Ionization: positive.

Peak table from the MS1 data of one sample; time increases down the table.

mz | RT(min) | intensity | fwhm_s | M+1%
660.472 | 15.91 | 5.3e1 | 7 | -
716.687 | 15.91 | 4.6e1 | 5 | -
384.344 | 15.91 | 4.1e1 | 5 | -
707.697 | 15.91 | 4.0e1 | 5 | -
789.584 | 15.91 | 3.5e1 | 3 | -
389.279 | 15.91 | 3.4e1 | 3 | -
380.206 | 15.91 | 1.3e2 | 6 | 35
664.650 | 15.91 | 1.2e2 | 11 | -
559.484 | 15.91 | 1.2e2 | 8 | -
656.585 | 15.91 | 1.2e2 | 5 | -
488.415 | 15.91 | 9.6e1 | 5 | -
688.655 | 15.91 | 8.7e1 | 10 | -
582.473 | 15.91 | 7.2e1 | 5 | -
455.349 | 15.91 | 7.1e1 | 5 | -
500.502 | 15.91 | 6.5e1 | 6 | -
570.588 | 15.91 | 6.1e1 | 3 | -
693.614 | 15.91 | 5.9e1 | 3 | -
920.676 | 15.91 | 4.8e1 | 8 | -
543.557 | 15.91 | 4.1e1 | 4 | -
417.323 | 15.91 | 3.6e1 | 4 | -
555.558 | 15.92 | 1.4e2 | 17 | -
495.455 | 15.92 | 1.4e2 | 4 | -
661.629 | 15.92 | 9.5e1 | 6 | -
515.419 | 15.92 | 9.3e1 | 23 | -
366.314 | 15.92 | 8.9e1 | 36 | -
442.431 | 15.92 | 8.1e1 | 17 | -
473.373 | 15.92 | 7.1e1 | 4 | -
407.328 | 15.92 | 5.6e1 | 11 | -
352.298 | 15.92 | 5.4e1 | 15 | -
383.326 | 15.92 | 3.7e1 | 5 | -
791.568 | 15.92 | 3.3e1 | 6 | -
555.552 | 15.93 | 1.4e2 | 30 | -
465.405 | 15.93 | 1.3e2 | 8 | -
451.389 | 15.93 | 1.1e2 | 18 | -
461.372 | 15.93 | 9.6e1 | 20 | -
366.309 | 15.93 | 9.6e1 | 18 | -
439.381 | 15.93 | 8.9e1 | 6 | -
698.601 | 15.93 | 8.7e1 | 11 | -
712.622 | 15.93 | 7.7e1 | 5 | -
692.693 | 15.93 | 5.7e1 | 6 | -
149.026 | 15.93 | 5.6e1 | 48 | -
336.284 | 15.93 | 4.8e1 | 9 | -
245.884 | 15.93 | 4.1e1 | 3 | -
505.440 | 15.94 | 1.4e2 | 46 | -
468.375 | 15.94 | 1.1e2 | 4 | -
459.345 | 15.94 | 9.4e1 | 13 | -
448.379 | 15.94 | 9.3e1 | 37 | -
421.347 | 15.94 | 8.2e1 | 61 | -
443.334 | 15.94 | 8.0e1 | 8 | -
442.424 | 15.94 | 7.5e1 | 9 | -
677.643 | 15.94 | 6.7e1 | 5 | -
569.455 | 15.94 | 6.7e1 | 3 | -
354.288 | 15.94 | 6.6e1 | 7 | -
393.313 | 15.94 | 6.0e1 | 10 | -
921.692 | 15.94 | 4.0e1 | 11 | -
587.511 | 15.95 | 1.4e2 | 4 | -
674.640 | 15.95 | 1.2e2 | 12 | -
684.600 | 15.95 | 1.1e2 | 10 | -
690.672 | 15.95 | 9.8e1 | 7 | -
704.677 | 15.95 | 7.6e1 | 13 | -
397.336 | 15.95 | 6.4e1 | 11 | -
419.324 | 15.95 | 5.2e1 | 16 | -
744.561 | 15.95 | 4.4e1 | 10 | -
217.107 | 15.95 | 4.1e1 | 3 | -
423.350 | 15.96 | 1.3e2 | 17 | -
498.387 | 15.96 | 1.1e2 | 16 | -
692.651 | 15.96 | 9.0e1 | 5 | -
700.539 | 15.96 | 8.6e1 | 8 | -
611.613 | 15.96 | 7.4e1 | 4 | -
285.298 | 15.96 | 7.3e1 | 3 | -
486.384 | 15.96 | 7.3e1 | 4 | -
707.480 | 15.96 | 5.8e1 | 8 | -
284.908 | 15.96 | 5.8e1 | 5 | -
432.351 | 15.96 | 4.9e1 | 11 | -
474.390 | 15.97 | 9.1e1 | 16 | -
540.428 | 15.97 | 8.1e1 | 22 | -
380.324 | 15.97 | 7.8e1 | 35 | -
141.960 | 15.97 | 5.5e1 | 15 | -
384.349 | 15.97 | 4.5e1 | 8 | -
408.923 | 15.97 | 4.2e1 | 9 | -
351.265 | 15.97 | 4.2e1 | 4 | -
381.323 | 15.97 | 3.5e1 | 7 | -
595.581 | 15.97 | 1.3e2 | 20 | -
477.405 | 15.97 | 1.1e2 | 18 | -
453.404 | 15.97 | 1.1e2 | 5 | -
637.624 | 15.97 | 9.2e1 | 7 | -
411.352 | 15.97 | 8.4e1 | 7 | -
700.660 | 15.97 | 6.2e1 | 7 | -
738.637 | 15.97 | 4.6e1 | 5 | -
336.293 | 15.97 | 4.6e1 | 4 | -
378.305 | 15.97 | 3.6e1 | 5 | -
536.157 | 15.97 | 3.2e1 | 3 | -
489.406 | 15.98 | 1.1e2 | 13 | -
638.547 | 15.98 | 9.0e1 | 6 | -
698.613 | 15.98 | 8.7e1 | 5 | -
597.605 | 15.98 | 7.8e1 | 3 | -
426.396 | 15.98 | 7.7e1 | 5 | -
541.420 | 15.98 | 7.2e1 | 4 | -
377.294 | 15.98 | 7.0e1 | 5 | -
394.340 | 15.98 | 6.8e1 | 14 | -
273.166 | 15.98 | 6.0e1 | 18 | -
371.274 | 15.98 | 5.4e1 | 7 | -
393.318 | 15.98 | 5.4e1 | 2 | -
703.668 | 15.98 | 4.3e1 | 6 | -
702.530 | 15.99 | 1.2e2 | 7 | -
512.396 | 15.99 | 1.0e2 | 6 | -
688.645 | 15.99 | 9.2e1 | 4 | -
493.441 | 16.00 | 1.5e2 | 28 | -
424.367 | 16.00 | 1.5e2 | 26 | -
642.575 | 16.00 | 1.4e2 | 6 | -
623.602 | 16.00 | 1.1e2 | 7 | -
557.456 | 16.00 | 1.1e2 | 4 | -
616.449 | 16.00 | 8.2e1 | 6 | -
629.571 | 16.00 | 8.2e1 | 4 | -
746.555 | 16.00 | 8.0e1 | 3 | -
627.542 | 16.00 | 7.1e1 | 7 | -
420.353 | 16.00 | 5.2e1 | 9 | -
760.585 | 16.00 | 4.6e1 | 4 | -
368.309 | 16.00 | 4.4e1 | 12 | -
142.992 | 16.00 | 3.9e1 | 13 | -
693.694 | 16.00 | 3.7e1 | 5 | -
610.172 | 16.00 | 3.7e1 | 16 | -
494.806 | 16.00 | 3.2e1 | 6 | -
517.436 | 16.01 | 1.2e2 | 5 | -
654.592 | 16.01 | 1.1e2 | 4 | -
543.447 | 16.01 | 1.1e2 | 7 | -
662.634 | 16.02 | 1.5e2 | 18 | -
664.646 | 16.02 | 1.2e2 | 11 | -
652.655 | 16.02 | 9.6e1 | 8 | -
556.568 | 16.02 | 7.9e1 | 11 | -
645.602 | 16.02 | 7.7e1 | 8 | -
682.601 | 16.02 | 7.1e1 | 4 | -
583.464 | 16.02 | 6.5e1 | 3 | -
429.310 | 16.02 | 6.4e1 | 24 | -
471.462 | 16.02 | 5.5e1 | 8 | -
383.329 | 16.02 | 3.4e1 | 4 | -
598.517 | 16.02 | 1.5e2 | 5 | -
676.652 | 16.02 | 1.2e2 | 6 | -
640.577 | 16.02 | 1.1e2 | 5 | -
449.377 | 16.02 | 1.1e2 | 18 | -
643.562 | 16.02 | 9.1e1 | 4 | -
408.353 | 16.02 | 8.7e1 | 29 | -
446.350 | 16.02 | 8.7e1 | 8 | -
661.629 | 16.02 | 8.1e1 | 5 | -
457.343 | 16.02 | 5.4e1 | 6 | -
790.584 | 16.02 | 4.6e1 | 5 | -
705.683 | 16.02 | 4.2e1 | 3 | -
530.455 | 16.03 | 1.5e2 | 26 | -
481.442 | 16.03 | 1.4e2 | 14 | -
448.376 | 16.03 | 9.8e1 | 13 | -
459.352 | 16.03 | 9.6e1 | 6 | -
597.596 | 16.03 | 8.1e1 | 5 | -
433.340 | 16.03 | 7.5e1 | 3 | -
420.347 | 16.03 | 5.0e1 | 10 | -
426.388 | 16.04 | 1.5e2 | 4 | -
673.604 | 16.04 | 8.2e1 | 3 | -
661.619 | 16.04 | 8.1e1 | 25 | -
541.429 | 16.04 | 7.9e1 | 8 | -
671.590 | 16.04 | 7.5e1 | 6 | -
412.374 | 16.04 | 6.2e1 | 9 | -
393.308 | 16.04 | 5.8e1 | 5 | -
217.106 | 16.04 | 4.3e1 | 4 | -
565.420 | 16.04 | 3.9e1 | 4 | -
647.610 | 16.05 | 1.0e2 | 16 | -
528.532 | 16.05 | 8.9e1 | 5 | -
652.560 | 16.05 | 6.6e1 | 5 | -
675.644 | 16.05 | 6.5e1 | 7 | -
407.331 | 16.05 | 5.5e1 | 8 | -
672.511 | 16.05 | 5.5e1 | 3 | -
730.690 | 16.05 | 4.6e1 | 6 | -
444.340 | 16.05 | 4.5e1 | 5 | -
727.613 | 16.05 | 4.5e1 | 4 | -
615.518 | 16.06 | 1.5e2 | 7 | -
703.526 | 16.06 | 7.7e1 | 7 | -
663.470 | 16.06 | 6.5e1 | 5 | -
293.281 | 16.06 | 5.6e1 | 5 | -
720.704 | 16.06 | 4.6e1 | 4 | -
556.448 | 16.07 | 1.4e2 | 6 | -
635.617 | 16.07 | 1.2e2 | 4 | -
473.363 | 16.07 | 9.4e1 | 9 | -
182.966 | 16.07 | 8.4e1 | 12 | -
186.982 | 16.07 | 7.3e1 | 17 | -
597.487 | 16.07 | 6.4e1 | 8 | -
555.429 | 16.07 | 5.7e1 | 7 | -
471.454 | 16.07 | 4.9e1 | 6 | -
539.409 | 16.07 | 4.3e1 | 5 | -
921.677 | 16.07 | 3.7e1 | 4 | -
402.291 | 16.07 | 3.7e1 | 3 | -
601.526 | 16.08 | 1.3e2 | 20 | -
617.564 | 16.08 | 1.2e2 | 10 | -
599.506 | 16.08 | 1.2e2 | 16 | -
645.576 | 16.08 | 1.1e2 | 5 | -
500.403 | 16.08 | 8.1e1 | 11 | -
716.683 | 16.08 | 6.0e1 | 14 | -
409.348 | 16.08 | 6.0e1 | 7 | -
486.498 | 16.08 | 5.5e1 | 3 | -
689.653 | 16.08 | 5.4e1 | 7 | -
282.276 | 16.08 | 4.7e1 | 10 | -
389.281 | 16.08 | 4.7e1 | 6 | -
417.313 | 16.08 | 4.2e1 | 5 | -
